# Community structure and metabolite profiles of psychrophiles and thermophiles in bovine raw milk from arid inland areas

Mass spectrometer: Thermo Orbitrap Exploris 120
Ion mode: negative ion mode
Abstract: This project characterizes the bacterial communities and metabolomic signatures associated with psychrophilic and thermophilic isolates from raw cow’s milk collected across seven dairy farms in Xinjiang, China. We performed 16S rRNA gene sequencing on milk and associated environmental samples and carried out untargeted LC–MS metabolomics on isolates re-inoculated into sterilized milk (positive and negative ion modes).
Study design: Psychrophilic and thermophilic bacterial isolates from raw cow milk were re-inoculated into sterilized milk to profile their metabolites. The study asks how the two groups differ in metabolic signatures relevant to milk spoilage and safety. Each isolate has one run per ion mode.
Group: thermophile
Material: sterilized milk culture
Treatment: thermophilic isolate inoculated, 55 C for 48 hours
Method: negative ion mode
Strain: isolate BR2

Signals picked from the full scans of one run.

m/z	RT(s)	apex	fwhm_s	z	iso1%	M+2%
116.9344	291	2.3e4	4	-	-	-
383.0092	292	2.2e4	46	-	-	-
287.1227	292	3.8e4	2	-	-	-
223.1346	292	1.9e4	6	-	-	-
444.9767	293	3.5e4	4	-	-	-
270.8896	293	2.4e4	43	-	-	-
282.1178	293	2.0e4	2	-	-	-
269.0462	293	2.8e4	3	-	-	-
227.1658	293	1.3e4	18	-	-	-
194.9173	293	3.1e4	9	-	-	-
263.1297	293	2.7e4	2	-	-	-
541.1629	294	1.9e4	2	-	-	-
313.2395	294	5.2e4	4	-	-	-
327.1644	294	1.6e4	4	-	-	-
341.1799	294	2.4e4	8	-	-	-
311.1873	294	1.8e4	3	-	-	-
177.0562	294	2.8e4	3	-	-	-
643.0788	294	1.6e4	2	-	-	-
443.1361	295	4.7e4	2	1	32	-
249.1503	295	2.1e4	3	-	-	-
269.1226	295	1.3e4	4	-	-	-
474.9681	295	1.2e5	3	1	10	-
525.1420	295	2.8e4	3	1	35	-
116.9343	295	1.8e4	2	-	-	-
447.0038	295	4.4e4	2	1	34	-
715.1365	295	4.2e4	2	-	-	-
392.0633	295	3.8e4	3	-	-	-
197.9103	295	1.6e4	42	-	-	-
506.1319	295	1.6e4	2	-	-	-
213.0961	296	9.8e4	2	-	-	-
791.3371	296	7.1e4	2	1	43	-
651.1231	296	1.7e4	3	-	-	-
345.1846	296	1.6e4	4	-	-	-
101.0248	296	1.0e5	10	-	-	-
327.2188	296	7.0e4	5	1	17	-
270.2083	296	2.1e4	4	-	-	-
409.1336	296	4.1e4	4	1	26	-
374.2558	296	3.1e4	3	1	26	-
242.9442	296	2.1e4	16	-	-	-
130.0878	297	1.0e5	14	-	-	-
476.1212	297	7.5e4	2	1	26	-
277.1454	297	5.2e4	3	1	23	-
531.0619	297	3.9e4	2	1	34	-
449.1023	297	4.7e4	2	1	25	33
394.8687	298	2.4e4	16	-	-	-
593.1403	298	2.3e4	2	-	-	-
545.1223	298	2.3e4	2	-	-	-
339.0402	298	1.4e4	2	-	-	-
292.1047	298	1.4e4	9	-	-	-
194.9244	298	1.3e4	23	-	-	-
253.1816	298	2.3e4	3	-	-	-
339.1644	298	1.5e4	9	-	-	-
607.0291	298	3.2e4	2	1	37	-
339.7971	298	1.3e4	5	-	-	-
314.9398	299	1.5e5	2	1	18	88
118.9273	299	7.8e4	11	-	-	-
318.9338	299	4.6e4	2	-	-	-
165.0562	299	3.0e4	4	-	-	-
411.0743	299	1.6e4	2	-	-	-
235.9959	299	1.3e4	7	-	-	-
251.1660	299	3.4e4	3	-	-	-
230.9096	299	3.0e4	47	-	-	-
116.9344	299	2.2e4	2	-	-	-
297.1180	299	2.2e4	2	-	-	-
116.9230	299	2.4e4	1	-	-	-
183.0053	299	1.4e4	20	-	-	-
101.0248	300	9.8e4	6	-	-	-
164.9278	300	2.0e4	21	-	-	-
297.1632	301	3.3e4	2	-	-	-
443.1359	301	3.1e4	2	-	-	-
411.1491	301	2.9e4	4	-	-	-
340.7968	301	1.7e4	44	-	-	-
267.1610	301	1.4e4	2	-	-	-
297.2081	301	2.6e4	3	-	-	-
390.9170	301	1.6e4	2	-	-	-
334.7987	301	1.4e4	5	-	-	-
388.9202	301	3.1e4	2	-	-	-
386.9235	301	2.2e4	3	-	-	-
779.1488	302	3.9e4	2	-	-	-
246.8872	302	3.4e4	48	-	-	-
354.8917	302	2.8e4	2	-	-	-
381.1748	302	2.5e4	50	-	-	-
335.2240	302	1.9e4	3	-	-	-
135.0317	302	1.3e4	27	-	-	-
483.2070	303	3.7e4	3	-	-	-
494.9709	303	2.7e4	2	-	-	-
386.9535	303	1.6e4	21	-	-	-
469.3661	303	1.6e4	3	-	-	-
431.9784	303	1.4e4	7	-	-	-
152.0358	303	1.1e5	5	-	-	-
194.9173	303	3.3e4	9	-	-	-
316.0239	303	1.3e4	13	-	-	-
180.9897	303	1.4e4	24	-	-	-
274.8815	304	3.8e4	58	-	-	-
194.8970	304	2.3e4	33	-	-	-
304.9931	304	1.3e4	5	-	-	-
157.0875	304	1.3e4	24	-	-	-
235.9542	304	1.6e4	17	-	-	-
299.0993	304	1.6e4	14	-	-	-
533.1388	304	1.3e4	9	-	-	-
382.1337	304	4.9e4	2	1	21	-
291.1611	304	3.5e4	5	-	-	-
341.1800	304	2.1e4	3	-	-	-
298.2478	304	1.5e4	8	-	-	-
143.0718	304	1.3e4	22	-	-	-
409.1334	305	3.2e4	4	1	32	-
161.0362	305	1.7e4	3	-	-	-
105.0197	305	1.5e4	23	-	-	-
249.1503	305	1.2e5	2	1	18	-
657.1522	305	3.4e4	2	-	-	-
377.0707	305	1.4e4	2	-	-	-
263.1660	305	1.5e5	2	1	20	-
609.1350	305	3.8e4	2	-	-	-
355.1957	305	2.4e4	8	-	-	-
319.1925	305	2.1e4	4	-	-	-
709.0601	306	1.7e4	2	-	-	-
198.9890	306	1.4e4	8	-	-	-
110.0252	306	1.3e4	16	-	-	-
177.0561	306	1.4e4	3	-	-	-
183.1032	306	1.3e4	12	-	-	-
877.3731	306	5.2e4	2	1	47	-
179.0354	306	1.6e4	15	-	-	-
861.2484	307	4.6e4	2	1	31	-
318.8882	307	3.4e4	41	-	-	-
541.3356	307	1.4e4	4	-	-	-
271.1206	307	1.3e4	18	-	-	-
571.1156	308	5.3e4	2	-	-	-
671.0413	308	3.1e4	3	1	37	-
843.1619	308	2.7e4	2	-	-	-
142.9294	308	1.3e4	14	-	-	-
103.0041	308	1.3e4	10	-	-	-
478.9596	308	2.0e4	6	-	-	-
353.1800	308	1.6e4	8	-	-	-
634.1110	308	1.5e4	2	-	-	-
529.3549	308	1.8e4	2	-	-	-
194.9180	309	2.6e4	8	-	-	-
277.1817	309	1.5e4	3	-	-	-
831.5977	309	1.3e4	4	-	-	-
195.1396	309	1.5e5	3	1	14	-
139.9994	309	1.3e4	8	-	-	-
259.1670	309	4.7e4	2	-	-	-
260.9422	309	1.4e4	4	-	-	-
184.9733	309	1.4e4	7	-	-	-
168.1398	310	1.8e4	2	-	-	-
341.2342	310	3.7e4	2	-	-	-
317.1405	310	3.2e4	2	-	-	-
240.9335	310	1.4e4	26	-	-	-
118.9273	310	8.1e4	4	-	-	-
198.0050	310	1.6e4	10	-	-	-
341.1797	310	1.3e4	3	-	-	-
101.9341	311	8.1e4	19	-	-	-
103.0405	311	1.3e4	4	-	-	-
223.0291	311	1.3e4	2	-	-	-
201.9067	311	1.6e4	18	-	-	-
333.2082	311	1.6e4	7	-	-	-
148.9502	311	1.5e4	9	-	-	-
311.1332	311	1.4e4	1	-	-	-
191.0568	311	1.3e4	3	-	-	-
118.9273	311	8.7e4	3	-	-	-
200.9869	311	2.1e4	14	-	-	-
183.9893	311	1.6e4	9	-	-	-
374.2558	312	2.7e4	4	1	36	-
212.0569	312	2.2e4	2	-	-	-
112.0408	312	1.5e4	1	-	-	-
197.0223	312	1.3e4	11	-	-	-
327.0915	312	2.2e4	2	-	-	-
279.1974	312	2.2e4	4	-	-	-
180.0309	312	2.1e4	3	-	-	-
155.0103	312	1.7e4	32	-	-	-
821.0919	312	1.4e4	2	-	-	-
191.9469	312	1.4e4	23	-	-	-
214.8334	312	1.4e4	4	-	-	-
721.1649	312	3.4e4	4	-	-	-
286.0730	312	1.8e4	2	-	-	-
673.1478	313	5.4e4	2	1	26	-
544.9682	313	2.7e4	2	-	-	-
213.0960	313	9.0e4	2	-	-	-
773.0734	313	2.1e4	2	-	-	-
215.1293	313	1.8e4	8	-	-	-
405.2320	313	1.3e4	10	-	-	-
554.9988	313	2.9e4	25	-	-	-
236.9799	313	1.7e4	4	-	-	-
139.0041	313	1.4e4	22	-	-	-
907.1734	313	2.1e4	2	-	-	-
241.1816	313	2.0e4	10	-	-	-
459.3129	313	1.5e4	2	-	-	-
126.0313	313	1.3e4	5	-	-	-
110.0252	314	1.3e4	7	-	-	-
114.9350	314	1.2e5	1	-	-	-
307.1923	314	4.1e4	5	-	-	-
316.0237	314	1.5e4	2	-	-	-
541.3358	314	1.4e4	9	-	-	-
315.8948	314	8.2e4	50	-	-	-
179.0354	314	1.5e4	5	-	-	-
355.1953	315	2.2e4	2	-	-	-
671.0411	315	1.5e4	2	-	-	-
411.1491	315	3.1e4	7	-	-	-
427.0335	315	1.7e4	4	-	-	-
421.1462	315	1.6e4	1	-	-	-
348.0124	315	1.5e4	10	-	-	-
